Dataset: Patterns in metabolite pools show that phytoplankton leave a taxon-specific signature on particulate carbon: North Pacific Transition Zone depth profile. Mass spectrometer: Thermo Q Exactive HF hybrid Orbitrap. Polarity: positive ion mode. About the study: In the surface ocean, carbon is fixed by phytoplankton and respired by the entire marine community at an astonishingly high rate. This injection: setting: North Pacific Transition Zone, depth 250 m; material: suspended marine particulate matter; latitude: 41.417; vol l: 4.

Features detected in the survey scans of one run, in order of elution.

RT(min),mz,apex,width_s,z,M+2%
6.44,64.065,3.6e4,12,-,-
6.44,242.284,3.5e4,6,-,-
6.44,186.222,3.4e4,36,-,-
6.44,112.059,3.1e4,24,-,-
6.44,340.165,2.9e4,7,-,-
6.46,126.086,5.5e4,270,-,-
6.46,316.285,4.3e4,98,-,-
6.46,98.080,3.9e4,23,-,-
6.46,135.092,3.8e4,7,-,-
6.46,62.982,3.7e4,15,-,-
6.49,193.144,3.6e4,19,-,-
6.49,150.092,3.1e4,22,-,-
6.49,154.073,2.8e4,5,-,-
6.50,151.087,1.3e5,504,-,-
6.50,211.144,5.8e4,150,-,-
6.50,182.129,5.6e4,113,-,-
6.50,194.093,5.1e4,57,-,-
6.50,187.097,4.8e4,16,-,-
6.50,230.103,4.1e4,35,-,-
6.50,132.077,4.0e4,19,-,-
6.50,318.170,3.6e4,10,-,-
6.50,154.061,3.6e4,6,-,-
6.50,328.202,3.5e4,15,-,-
6.50,262.144,3.1e4,9,-,-
6.52,230.140,1.4e5,521,-,-
6.52,148.087,1.2e5,305,-,-
6.52,150.078,5.3e4,25,-,-
6.52,196.145,5.2e4,238,-,-
6.52,136.062,4.0e4,23,-,-
6.52,226.180,3.7e4,7,-,-
6.52,178.986,3.6e4,56,-,-
6.53,88.051,7.0e4,300,-,-
6.53,190.050,3.9e4,48,-,-
6.53,284.197,3.5e4,24,-,-
6.53,240.123,3.3e4,16,-,-
6.55,354.051,4.3e4,67,-,-
6.55,177.055,3.2e4,16,-,-
6.55,155.093,3.1e4,6,-,-
6.55,249.185,3.1e4,10,-,-
6.56,197.129,7.4e4,75,-,-
